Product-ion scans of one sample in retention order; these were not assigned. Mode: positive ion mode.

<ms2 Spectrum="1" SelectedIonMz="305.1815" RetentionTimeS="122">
<peaks>
  <pt mz="95.0483" I="10"/>
  <pt mz="104.0520" I="9"/>
  <pt mz="111.0909" I="11"/>
  <pt mz="114.0950" I="10"/>
  <pt mz="122.0339" I="10"/>
  <pt mz="136.0764" I="9"/>
  <pt mz="137.0600" I="100"/>
  <pt mz="138.0622" I="25"/>
  <pt mz="146.1213" I="10"/>
  <pt mz="149.0583" I="10"/>
  <pt mz="153.0707" I="11"/>
  <pt mz="157.1413" I="9"/>
  <pt mz="174.0840" I="11"/>
  <pt mz="175.1243" I="10"/>
  <pt mz="189.0620" I="13"/>
  <pt mz="197.0646" I="12"/>
  <pt mz="204.0073" I="11"/>
  <pt mz="207.0886" I="10"/>
  <pt mz="216.1407" I="11"/>
  <pt mz="219.1088" I="9"/>
  <pt mz="226.0794" I="12"/>
  <pt mz="243.0959" I="11"/>
  <pt mz="246.0767" I="9"/>
  <pt mz="258.0880" I="10"/>
  <pt mz="266.0213" I="9"/>
  <pt mz="268.1301" I="10"/>
  <pt mz="273.1180" I="9"/>
  <pt mz="276.0896" I="11"/>
  <pt mz="284.1052" I="9"/>
  <pt mz="285.0745" I="9"/>
  <pt mz="285.2801" I="15"/>
  <pt mz="287.1494" I="11"/>
</peaks>
</ms2>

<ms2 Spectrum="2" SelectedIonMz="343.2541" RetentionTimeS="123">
<peaks>
  <pt mz="105.0340" I="32"/>
  <pt mz="163.0755" I="100"/>
  <pt mz="164.0790" I="17"/>
  <pt mz="181.0500" I="5"/>
  <pt mz="185.0803" I="13"/>
  <pt mz="193.0523" I="5"/>
  <pt mz="195.1019" I="4"/>
  <pt mz="252.0456" I="4"/>
  <pt mz="319.0651" I="7"/>
  <pt mz="327.0889" I="5"/>
  <pt mz="331.1903" I="4"/>
</peaks>
</ms2>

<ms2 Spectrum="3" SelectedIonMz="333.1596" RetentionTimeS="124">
<peaks>
  <pt mz="105.0345" I="11"/>
  <pt mz="120.0164" I="10"/>
  <pt mz="120.0795" I="7"/>
  <pt mz="122.0358" I="9"/>
  <pt mz="123.0449" I="14"/>
  <pt mz="127.0763" I="7"/>
  <pt mz="130.0746" I="8"/>
  <pt mz="137.0587" I="55"/>
  <pt mz="139.0331" I="8"/>
  <pt mz="149.0594" I="100"/>
  <pt mz="150.0639" I="13"/>
  <pt mz="151.0737" I="7"/>
  <pt mz="152.0491" I="8"/>
  <pt mz="152.9994" I="7"/>
  <pt mz="159.0538" I="7"/>
  <pt mz="167.0699" I="25"/>
  <pt mz="168.0410" I="7"/>
  <pt mz="171.0985" I="7"/>
  <pt mz="174.1207" I="7"/>
  <pt mz="177.0582" I="7"/>
  <pt mz="178.0862" I="8"/>
  <pt mz="197.0882" I="9"/>
  <pt mz="201.1324" I="8"/>
  <pt mz="202.0809" I="8"/>
  <pt mz="230.0789" I="9"/>
  <pt mz="245.9905" I="8"/>
  <pt mz="251.1689" I="8"/>
  <pt mz="297.1091" I="7"/>
  <pt mz="299.0348" I="8"/>
  <pt mz="303.1258" I="13"/>
  <pt mz="304.1274" I="10"/>
  <pt mz="314.1140" I="8"/>
  <pt mz="318.0446" I="8"/>
  <pt mz="331.1396" I="8"/>
  <pt mz="331.1831" I="7"/>
  <pt mz="331.2229" I="12"/>
</peaks>
</ms2>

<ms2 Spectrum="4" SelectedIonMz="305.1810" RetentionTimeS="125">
<peaks>
  <pt mz="95.0541" I="8"/>
  <pt mz="100.1369" I="5"/>
  <pt mz="103.0344" I="6"/>
  <pt mz="105.0298" I="6"/>
  <pt mz="113.0568" I="5"/>
  <pt mz="116.0636" I="5"/>
  <pt mz="122.0363" I="27"/>
  <pt mz="123.0433" I="10"/>
  <pt mz="123.0829" I="6"/>
  <pt mz="128.1567" I="6"/>
  <pt mz="129.0698" I="6"/>
  <pt mz="131.0379" I="5"/>
  <pt mz="137.0605" I="100"/>
  <pt mz="138.0628" I="17"/>
  <pt mz="139.0707" I="7"/>
  <pt mz="151.0390" I="6"/>
  <pt mz="153.0617" I="6"/>
  <pt mz="165.9855" I="5"/>
  <pt mz="166.1008" I="5"/>
  <pt mz="169.0684" I="9"/>
  <pt mz="170.0703" I="6"/>
  <pt mz="191.1003" I="5"/>
  <pt mz="206.0971" I="5"/>
  <pt mz="211.0559" I="6"/>
  <pt mz="224.1822" I="5"/>
  <pt mz="234.1013" I="7"/>
  <pt mz="241.0874" I="7"/>
  <pt mz="243.0526" I="5"/>
  <pt mz="273.1126" I="12"/>
  <pt mz="274.1128" I="7"/>
  <pt mz="283.0273" I="6"/>
  <pt mz="288.1646" I="5"/>
  <pt mz="289.1676" I="7"/>
  <pt mz="300.1567" I="7"/>
  <pt mz="301.1737" I="5"/>
  <pt mz="303.1263" I="6"/>
</peaks>
</ms2>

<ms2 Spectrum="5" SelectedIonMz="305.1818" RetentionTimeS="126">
<peaks>
  <pt mz="94.0417" I="18"/>
  <pt mz="98.9744" I="10"/>
  <pt mz="105.0278" I="8"/>
  <pt mz="121.0642" I="10"/>
  <pt mz="122.0348" I="17"/>
  <pt mz="123.0432" I="16"/>
  <pt mz="129.1009" I="18"/>
  <pt mz="131.1130" I="8"/>
  <pt mz="133.0735" I="9"/>
  <pt mz="136.0718" I="8"/>
  <pt mz="136.1159" I="10"/>
  <pt mz="137.0593" I="100"/>
  <pt mz="138.0628" I="32"/>
  <pt mz="149.0536" I="8"/>
  <pt mz="166.0855" I="9"/>
  <pt mz="169.0618" I="15"/>
  <pt mz="169.0776" I="15"/>
  <pt mz="185.0757" I="10"/>
  <pt mz="187.0745" I="9"/>
  <pt mz="191.1812" I="9"/>
  <pt mz="197.0564" I="8"/>
  <pt mz="208.0598" I="8"/>
  <pt mz="208.1200" I="10"/>
  <pt mz="210.0663" I="9"/>
  <pt mz="239.1106" I="8"/>
  <pt mz="239.1475" I="9"/>
  <pt mz="240.0122" I="10"/>
  <pt mz="268.0684" I="11"/>
  <pt mz="276.1723" I="8"/>
  <pt mz="285.1149" I="8"/>
  <pt mz="286.2887" I="10"/>
  <pt mz="287.2945" I="8"/>
  <pt mz="296.9105" I="9"/>
  <pt mz="299.2013" I="8"/>
  <pt mz="303.1390" I="13"/>
  <pt mz="303.2910" I="10"/>
</peaks>
</ms2>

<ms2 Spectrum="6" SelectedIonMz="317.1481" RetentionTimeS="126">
<peaks>
  <pt mz="105.0333" I="19"/>
  <pt mz="139.0402" I="4"/>
  <pt mz="140.0445" I="5"/>
  <pt mz="149.0595" I="54"/>
  <pt mz="167.0697" I="6"/>
  <pt mz="171.0984" I="100"/>
  <pt mz="172.1050" I="10"/>
  <pt mz="179.0346" I="7"/>
  <pt mz="181.0595" I="5"/>
  <pt mz="182.0567" I="7"/>
  <pt mz="188.0738" I="6"/>
  <pt mz="194.0599" I="10"/>
  <pt mz="195.0656" I="6"/>
  <pt mz="197.0785" I="14"/>
  <pt mz="203.0714" I="4"/>
  <pt mz="209.0824" I="12"/>
  <pt mz="210.0851" I="5"/>
  <pt mz="221.0793" I="6"/>
  <pt mz="223.0911" I="6"/>
  <pt mz="228.0916" I="7"/>
  <pt mz="235.0973" I="5"/>
  <pt mz="251.0931" I="5"/>
  <pt mz="263.0845" I="11"/>
  <pt mz="281.1002" I="4"/>
</peaks>
</ms2>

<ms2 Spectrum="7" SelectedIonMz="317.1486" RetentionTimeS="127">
<peaks>
  <pt mz="105.0341" I="35"/>
  <pt mz="106.0367" I="5"/>
  <pt mz="118.0383" I="5"/>
  <pt mz="136.0540" I="5"/>
  <pt mz="137.0561" I="6"/>
  <pt mz="141.0526" I="6"/>
  <pt mz="149.0593" I="65"/>
  <pt mz="150.0635" I="12"/>
  <pt mz="151.0406" I="5"/>
  <pt mz="159.1133" I="5"/>
  <pt mz="171.0985" I="100"/>
  <pt mz="172.1008" I="9"/>
  <pt mz="179.0286" I="6"/>
  <pt mz="180.0657" I="7"/>
  <pt mz="182.0571" I="9"/>
  <pt mz="185.0801" I="11"/>
  <pt mz="188.0711" I="5"/>
  <pt mz="189.0129" I="5"/>
  <pt mz="194.0548" I="20"/>
  <pt mz="196.0724" I="11"/>
  <pt mz="197.0809" I="18"/>
  <pt mz="201.8775" I="6"/>
  <pt mz="205.0452" I="5"/>
  <pt mz="209.0785" I="33"/>
  <pt mz="220.0532" I="5"/>
  <pt mz="221.0810" I="6"/>
  <pt mz="223.0979" I="9"/>
  <pt mz="227.0924" I="16"/>
  <pt mz="244.1915" I="6"/>
  <pt mz="251.0899" I="6"/>
  <pt mz="259.0664" I="5"/>
  <pt mz="263.0917" I="9"/>
  <pt mz="264.1925" I="5"/>
  <pt mz="274.0947" I="6"/>
  <pt mz="281.1010" I="10"/>
  <pt mz="283.1042" I="5"/>
</peaks>
</ms2>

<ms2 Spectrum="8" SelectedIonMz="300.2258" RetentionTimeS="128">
<peaks>
  <pt mz="94.0408" I="12"/>
  <pt mz="110.9716" I="12"/>
  <pt mz="122.0360" I="40"/>
  <pt mz="125.0650" I="8"/>
  <pt mz="130.0616" I="8"/>
  <pt mz="133.0863" I="38"/>
  <pt mz="135.0440" I="10"/>
  <pt mz="137.0594" I="100"/>
  <pt mz="141.1085" I="8"/>
  <pt mz="151.0470" I="9"/>
  <pt mz="153.0782" I="8"/>
  <pt mz="157.0318" I="9"/>
  <pt mz="161.0610" I="9"/>
  <pt mz="177.1116" I="12"/>
  <pt mz="184.0763" I="8"/>
  <pt mz="193.0496" I="11"/>
  <pt mz="197.1267" I="9"/>
  <pt mz="203.0260" I="8"/>
  <pt mz="209.0832" I="8"/>
  <pt mz="225.0946" I="8"/>
  <pt mz="228.1169" I="8"/>
  <pt mz="232.0615" I="9"/>
  <pt mz="239.0214" I="9"/>
  <pt mz="239.1495" I="8"/>
  <pt mz="239.2366" I="8"/>
  <pt mz="243.0774" I="8"/>
  <pt mz="243.2231" I="9"/>
  <pt mz="251.0890" I="8"/>
  <pt mz="256.1498" I="8"/>
  <pt mz="257.2470" I="10"/>
  <pt mz="259.0660" I="12"/>
  <pt mz="269.0686" I="9"/>
  <pt mz="273.1115" I="9"/>
  <pt mz="275.2534" I="12"/>
  <pt mz="283.1757" I="76"/>
  <pt mz="298.2182" I="8"/>
</peaks>
</ms2>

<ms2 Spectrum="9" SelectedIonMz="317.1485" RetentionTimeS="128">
<peaks>
  <pt mz="105.0329" I="22"/>
  <pt mz="106.0347" I="10"/>
  <pt mz="116.0573" I="7"/>
  <pt mz="126.0252" I="6"/>
  <pt mz="129.1047" I="6"/>
  <pt mz="149.0599" I="100"/>
  <pt mz="150.0634" I="8"/>
  <pt mz="151.0374" I="7"/>
  <pt mz="153.0684" I="7"/>
  <pt mz="159.1153" I="11"/>
  <pt mz="163.0398" I="12"/>
  <pt mz="167.0720" I="19"/>
  <pt mz="170.0583" I="6"/>
  <pt mz="171.0986" I="95"/>
  <pt mz="173.1279" I="10"/>
  <pt mz="179.0321" I="9"/>
  <pt mz="187.1048" I="11"/>
  <pt mz="189.0239" I="8"/>
  <pt mz="194.0232" I="7"/>
  <pt mz="194.0555" I="32"/>
  <pt mz="195.0711" I="7"/>
  <pt mz="197.0805" I="15"/>
  <pt mz="198.0820" I="7"/>
  <pt mz="203.0672" I="9"/>
  <pt mz="205.0510" I="9"/>
  <pt mz="209.0827" I="14"/>
  <pt mz="227.0901" I="11"/>
  <pt mz="239.0891" I="8"/>
  <pt mz="251.0941" I="12"/>
  <pt mz="254.0446" I="6"/>
  <pt mz="263.0906" I="33"/>
  <pt mz="271.1371" I="6"/>
  <pt mz="279.1839" I="8"/>
  <pt mz="281.1042" I="15"/>
  <pt mz="282.1003" I="10"/>
  <pt mz="299.1135" I="7"/>
</peaks>
</ms2>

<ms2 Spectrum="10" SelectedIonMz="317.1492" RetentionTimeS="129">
<peaks>
  <pt mz="105.0342" I="57"/>
  <pt mz="118.0448" I="9"/>
  <pt mz="121.0283" I="12"/>
  <pt mz="136.0175" I="13"/>
  <pt mz="137.0584" I="9"/>
  <pt mz="143.1065" I="12"/>
  <pt mz="149.0598" I="100"/>
  <pt mz="150.0646" I="16"/>
  <pt mz="151.0392" I="11"/>
  <pt mz="153.0139" I="9"/>
  <pt mz="159.1151" I="15"/>
  <pt mz="161.0611" I="15"/>
  <pt mz="167.0741" I="9"/>
  <pt mz="170.0590" I="10"/>
  <pt mz="171.1005" I="85"/>
  <pt mz="182.0596" I="18"/>
  <pt mz="184.0736" I="10"/>
  <pt mz="184.1006" I="10"/>
  <pt mz="185.0796" I="13"/>
  <pt mz="189.0557" I="13"/>
  <pt mz="194.0566" I="27"/>
  <pt mz="195.0654" I="14"/>
  <pt mz="197.0823" I="20"/>
  <pt mz="198.0856" I="20"/>
  <pt mz="209.0799" I="36"/>
  <pt mz="210.0825" I="10"/>
  <pt mz="227.0912" I="16"/>
  <pt mz="251.0945" I="26"/>
  <pt mz="251.1438" I="10"/>
  <pt mz="258.0850" I="10"/>
  <pt mz="263.0892" I="15"/>
  <pt mz="279.2122" I="9"/>
  <pt mz="281.1004" I="16"/>
  <pt mz="282.1006" I="10"/>
  <pt mz="299.1184" I="13"/>
  <pt mz="311.7823" I="11"/>
</peaks>
</ms2>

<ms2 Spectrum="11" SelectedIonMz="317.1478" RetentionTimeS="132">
<peaks>
  <pt mz="95.0482" I="9"/>
  <pt mz="104.9482" I="9"/>
  <pt mz="105.0342" I="40"/>
  <pt mz="135.0439" I="9"/>
  <pt mz="136.0184" I="10"/>
  <pt mz="136.0462" I="10"/>
  <pt mz="137.0266" I="10"/>
  <pt mz="147.0456" I="10"/>
  <pt mz="149.0268" I="10"/>
  <pt mz="149.0602" I="100"/>
  <pt mz="150.0607" I="31"/>
  <pt mz="152.0504" I="16"/>
  <pt mz="153.0544" I="13"/>
  <pt mz="153.0914" I="9"/>
  <pt mz="163.0866" I="9"/>
  <pt mz="167.0712" I="14"/>
  <pt mz="173.1387" I="9"/>
  <pt mz="182.0564" I="12"/>
  <pt mz="185.0768" I="22"/>
  <pt mz="194.0573" I="10"/>
  <pt mz="197.0802" I="15"/>
  <pt mz="201.1254" I="13"/>
  <pt mz="203.0542" I="9"/>
  <pt mz="205.1158" I="29"/>
  <pt mz="206.1214" I="9"/>
  <pt mz="209.0795" I="32"/>
  <pt mz="222.0899" I="11"/>
  <pt mz="227.0909" I="19"/>
  <pt mz="228.0960" I="11"/>
  <pt mz="236.0643" I="10"/>
  <pt mz="249.1092" I="9"/>
  <pt mz="251.0912" I="12"/>
  <pt mz="252.0897" I="14"/>
  <pt mz="263.0937" I="28"/>
  <pt mz="264.1008" I="18"/>
  <pt mz="281.1020" I="42"/>
</peaks>
</ms2>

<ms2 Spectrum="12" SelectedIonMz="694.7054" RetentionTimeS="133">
<peaks>
  <pt mz="116.0679" I="53"/>
  <pt mz="130.0640" I="49"/>
  <pt mz="139.0893" I="55"/>
  <pt mz="177.0885" I="51"/>
  <pt mz="186.0858" I="53"/>
  <pt mz="228.0973" I="57"/>
  <pt mz="243.1176" I="53"/>
  <pt mz="327.1322" I="68"/>
  <pt mz="347.0942" I="53"/>
  <pt mz="384.1639" I="53"/>
  <pt mz="386.1656" I="62"/>
  <pt mz="397.1731" I="62"/>
  <pt mz="400.1838" I="53"/>
  <pt mz="418.2126" I="53"/>
  <pt mz="428.1674" I="60"/>
  <pt mz="435.2313" I="49"/>
  <pt mz="509.2416" I="53"/>
  <pt mz="519.7438" I="55"/>
  <pt mz="535.0988" I="64"/>
  <pt mz="536.2354" I="53"/>
  <pt mz="579.1939" I="57"/>
  <pt mz="584.5894" I="60"/>
  <pt mz="595.8572" I="53"/>
  <pt mz="596.8755" I="57"/>
  <pt mz="598.7736" I="51"/>
  <pt mz="613.7383" I="51"/>
  <pt mz="619.2772" I="53"/>
  <pt mz="624.7663" I="60"/>
  <pt mz="637.7878" I="51"/>
  <pt mz="646.2907" I="87"/>
  <pt mz="646.8235" I="53"/>
  <pt mz="653.3222" I="62"/>
  <pt mz="676.2767" I="57"/>
  <pt mz="679.8024" I="68"/>
  <pt mz="682.6408" I="53"/>
  <pt mz="689.2996" I="100"/>
</peaks>
</ms2>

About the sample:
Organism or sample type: Homo sapiens
Acquired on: maXis
Study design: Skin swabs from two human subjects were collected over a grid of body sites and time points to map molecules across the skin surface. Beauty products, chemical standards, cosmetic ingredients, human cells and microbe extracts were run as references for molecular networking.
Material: skin swab
Data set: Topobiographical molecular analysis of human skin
